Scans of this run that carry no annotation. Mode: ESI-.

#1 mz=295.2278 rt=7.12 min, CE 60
{"moz": [53.2296, 53.4366, 55.5761, 63.1838, 73.7730, 84.0966, 92.3392, 92.3454, 96.0400, 97.3124, 116.2476, 175.3416, 180.7361], "intensity": [331, 414, 421, 371, 385, 410, 999, 851, 435, 403, 411, 413, 400]}

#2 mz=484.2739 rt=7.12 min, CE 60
{"moz": [78.9577, 79.9559, 80.9639, 93.9118, 444.8246], "intensity": [106, 999, 59, 49, 53]}

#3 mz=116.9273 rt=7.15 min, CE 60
{"moz": [99.9244, 100.9245, 116.9273], "intensity": [999, 102, 155]}

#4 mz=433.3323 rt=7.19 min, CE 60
{"moz": [51.3914, 62.4138, 66.6925, 70.8239, 92.3430, 104.7726, 107.2047, 123.3284, 128.7854, 237.3656, 371.4870, 384.2817, 427.2249], "intensity": [586, 724, 588, 620, 999, 622, 671, 651, 796, 805, 775, 739, 797]}

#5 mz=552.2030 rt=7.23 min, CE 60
{"moz": [62.9624, 78.9576, 99.9244, 249.2846, 294.1461, 545.9199], "intensity": [39, 999, 56, 30, 43, 32]}

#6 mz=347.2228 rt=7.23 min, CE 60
{"moz": [92.3425, 130.2526, 163.0757, 267.5155, 322.6332], "intensity": [650, 234, 999, 311, 241]}

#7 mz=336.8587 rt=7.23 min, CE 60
{"moz": [55.6978, 62.0545, 73.5230, 82.1811, 92.3428, 146.5878], "intensity": [283, 291, 284, 288, 999, 330]}

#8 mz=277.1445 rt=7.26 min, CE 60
{"moz": [75.0223, 92.3387, 92.3446, 111.2366, 114.7107], "intensity": [266, 581, 999, 334, 324]}

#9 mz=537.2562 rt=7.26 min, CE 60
{"moz": [54.9032, 61.9869, 63.8902, 78.9576, 81.0398, 93.0972, 159.0795, 234.0730, 382.8708, 530.6273], "intensity": [49, 894, 50, 999, 50, 51, 53, 70, 50, 61]}

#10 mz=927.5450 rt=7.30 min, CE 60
{"moz": [78.9576, 115.9028, 119.0559, 165.1965, 189.1775, 352.9842, 778.1082], "intensity": [999, 79, 105, 101, 86, 87, 96]}

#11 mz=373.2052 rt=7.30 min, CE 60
{"moz": [79.9559], "intensity": [999]}

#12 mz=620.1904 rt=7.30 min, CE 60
{"moz": [74.0851, 78.9577, 95.0403, 175.2246, 524.2491], "intensity": [207, 999, 201, 217, 254]}

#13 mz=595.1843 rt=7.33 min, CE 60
{"moz": [78.9577, 203.0521, 244.8657, 325.1491, 403.2719], "intensity": [999, 73, 76, 71, 89]}

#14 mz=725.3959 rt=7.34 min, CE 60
{"moz": [59.0123, 71.0122, 100.9507, 109.8557, 159.1668, 161.9626, 166.0476, 435.7775, 712.3646], "intensity": [999, 417, 203, 190, 227, 201, 214, 268, 251]}

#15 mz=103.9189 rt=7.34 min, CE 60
{"moz": [87.9237, 92.3424, 92.7086, 100.0559, 103.9190], "intensity": [998, 999, 542, 512, 976]}

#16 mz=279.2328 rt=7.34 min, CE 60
{"moz": [57.0333, 57.9032, 128.1560, 205.8088], "intensity": [999, 711, 968, 979]}

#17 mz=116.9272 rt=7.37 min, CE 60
{"moz": [99.9245, 100.9246, 116.9272], "intensity": [999, 101, 137]}

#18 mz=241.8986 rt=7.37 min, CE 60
{"moz": [61.9869, 103.9189], "intensity": [207, 999]}

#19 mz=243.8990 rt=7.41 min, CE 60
{"moz": [61.9869], "intensity": [999]}

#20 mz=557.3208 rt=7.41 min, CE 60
{"moz": [61.9869, 78.9573], "intensity": [999, 39]}

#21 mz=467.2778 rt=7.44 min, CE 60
{"moz": [78.9576, 96.9681], "intensity": [999, 39]}

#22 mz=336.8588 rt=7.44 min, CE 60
{"moz": [53.4560, 55.5722, 57.7692, 76.6979, 80.8787, 82.6912, 85.6529, 92.3406, 160.3588, 165.3296, 178.0446, 210.6076, 282.5650, 296.7314], "intensity": [506, 543, 582, 587, 633, 573, 564, 999, 621, 679, 652, 634, 715, 689]}

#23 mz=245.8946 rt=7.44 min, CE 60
{"moz": [61.9869, 91.9197], "intensity": [999, 30]}

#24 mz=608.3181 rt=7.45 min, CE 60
{"moz": [78.9575, 89.6863, 92.1516, 92.3416, 100.6042, 102.2535, 131.5550, 233.1305], "intensity": [453, 519, 535, 999, 476, 529, 523, 492]}

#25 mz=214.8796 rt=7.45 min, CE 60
{"moz": [61.9870, 99.9243, 100.9110, 111.9679, 122.8931, 144.0081], "intensity": [999, 82, 63, 75, 825, 647]}

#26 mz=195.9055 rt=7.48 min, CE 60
{"moz": [61.9870, 103.9189, 160.8411], "intensity": [218, 999, 400]}

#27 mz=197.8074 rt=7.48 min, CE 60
{"moz": [61.9869, 160.8412, 162.8381], "intensity": [212, 384, 999]}

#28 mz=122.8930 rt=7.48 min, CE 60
{"moz": [50.4018, 52.8676, 56.1814, 63.7168, 105.9856], "intensity": [941, 868, 934, 871, 999]}

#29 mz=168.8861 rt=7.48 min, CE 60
{"moz": [61.9869, 66.8960, 122.8931, 134.8637], "intensity": [999, 105, 768, 135]}

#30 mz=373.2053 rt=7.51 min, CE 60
{"moz": [79.9559], "intensity": [999]}

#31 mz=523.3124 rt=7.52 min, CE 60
{"moz": [56.9703, 62.9663, 78.9576, 95.9946, 275.7492], "intensity": [237, 241, 999, 264, 292]}

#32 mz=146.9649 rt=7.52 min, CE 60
{"moz": [61.9869, 87.9240], "intensity": [999, 34]}

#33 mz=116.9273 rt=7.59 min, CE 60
{"moz": [99.9244, 100.9246, 116.9273], "intensity": [999, 118, 132]}

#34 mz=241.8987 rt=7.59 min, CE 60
{"moz": [53.1555, 61.9868, 75.6160, 83.6532, 92.3423, 103.9188, 106.0526, 113.5453], "intensity": [65, 304, 68, 75, 112, 999, 69, 73]}

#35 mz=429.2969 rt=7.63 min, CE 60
{"moz": [52.9866, 74.0232, 87.0548, 90.1280, 99.0546, 179.9434, 239.8772, 240.8278, 317.1202], "intensity": [359, 486, 999, 369, 745, 425, 408, 450, 451]}

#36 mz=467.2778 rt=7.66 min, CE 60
{"moz": [78.9576, 96.9683], "intensity": [999, 41]}

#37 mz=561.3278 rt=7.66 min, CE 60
{"moz": [63.3008, 84.3106, 92.3444, 93.7386, 98.6283, 109.6096, 138.7298, 148.9524, 189.7043, 193.2117, 227.3829], "intensity": [243, 288, 999, 274, 266, 291, 275, 312, 259, 285, 310]}

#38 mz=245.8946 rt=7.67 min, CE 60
{"moz": [61.9869], "intensity": [999]}

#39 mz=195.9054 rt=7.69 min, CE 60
{"moz": [61.9869, 103.9189, 160.8410], "intensity": [186, 999, 661]}

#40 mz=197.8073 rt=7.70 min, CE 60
{"moz": [61.9869, 160.8411, 162.8382], "intensity": [254, 399, 999]}

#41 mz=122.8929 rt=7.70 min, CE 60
{"moz": [57.6172, 59.9303, 68.6361, 73.1391, 84.9946, 102.3864, 117.0238], "intensity": [955, 966, 837, 949, 820, 928, 999]}

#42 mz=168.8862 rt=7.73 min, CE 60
{"moz": [50.5486, 61.9869, 81.4942, 88.4508, 90.0316, 122.8928, 146.7443], "intensity": [69, 938, 74, 80, 74, 999, 71]}

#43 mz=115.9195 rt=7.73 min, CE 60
{"moz": [99.9244, 100.9245, 115.9194], "intensity": [999, 30, 77]}

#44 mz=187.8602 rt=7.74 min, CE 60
{"moz": [52.9167, 61.9869, 99.9242, 120.8617, 141.8671, 176.8477], "intensity": [83, 999, 162, 91, 233, 96]}

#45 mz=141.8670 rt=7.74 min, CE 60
{"moz": [61.6808, 63.3480, 63.5672, 73.8051], "intensity": [891, 740, 703, 999]}

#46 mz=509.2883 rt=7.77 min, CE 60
{"moz": [78.9575, 96.9588, 179.8570, 334.7438, 411.7632], "intensity": [999, 121, 79, 91, 88]}

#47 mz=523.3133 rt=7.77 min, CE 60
{"moz": [59.9406, 78.9576, 96.9588, 175.9929, 216.9017, 506.3123], "intensity": [470, 443, 999, 417, 536, 463]}

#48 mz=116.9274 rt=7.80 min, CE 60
{"moz": [99.9244, 100.9246, 116.9273], "intensity": [999, 116, 138]}

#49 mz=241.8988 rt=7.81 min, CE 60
{"moz": [61.9869, 103.9189], "intensity": [201, 999]}

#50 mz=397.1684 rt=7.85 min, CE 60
{"moz": [86.9942, 99.9244, 115.9192, 116.9272, 182.1475, 191.0373, 232.0916], "intensity": [91, 999, 82, 664, 89, 87, 95]}

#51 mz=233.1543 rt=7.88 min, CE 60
{"moz": [54.9516, 99.9243, 127.1356, 168.8405, 217.1233, 233.1543], "intensity": [157, 213, 194, 191, 390, 999]}

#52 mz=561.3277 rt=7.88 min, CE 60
{"moz": [107.0412, 128.8997, 256.7925, 391.9805], "intensity": [838, 816, 762, 999]}

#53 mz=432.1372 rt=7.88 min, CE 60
{"moz": [134.1068, 139.0786, 171.8749, 362.4469], "intensity": [828, 999, 827, 881]}

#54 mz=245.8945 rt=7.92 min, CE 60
{"moz": [61.9869], "intensity": [999]}

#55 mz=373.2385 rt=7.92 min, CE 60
{"moz": [50.9764, 62.9052, 79.9559, 121.0643, 149.0598, 188.0751], "intensity": [166, 165, 999, 430, 749, 178]}

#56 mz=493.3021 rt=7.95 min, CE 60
{"moz": [52.9649, 86.9965, 101.9753, 126.1102, 345.0259, 404.0214, 469.7223], "intensity": [751, 933, 897, 824, 999, 952, 997]}

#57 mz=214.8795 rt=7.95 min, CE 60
{"moz": [61.9869, 99.9244, 122.8929, 125.8719, 126.8800, 144.0080], "intensity": [758, 33, 999, 118, 35, 441]}

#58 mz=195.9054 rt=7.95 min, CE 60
{"moz": [61.9869, 103.9188, 160.8411], "intensity": [111, 272, 999]}

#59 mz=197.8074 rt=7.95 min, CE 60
{"moz": [61.9870, 160.8411, 162.8380], "intensity": [166, 338, 999]}

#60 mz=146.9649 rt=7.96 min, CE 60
{"moz": [61.9869], "intensity": [999]}

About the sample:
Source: Rattus norvegicus
Mass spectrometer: Thermo Q Exactive Orbitrap
Material: feces
Treatment: normal saline (control)
Health: healthy control
This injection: duration: 2 weeks; chromatography: Reversed phase; ACQUITY UPLC HSS T3 (100 x 2.1mm, 1.8um); sample source: normal saline
Dataset: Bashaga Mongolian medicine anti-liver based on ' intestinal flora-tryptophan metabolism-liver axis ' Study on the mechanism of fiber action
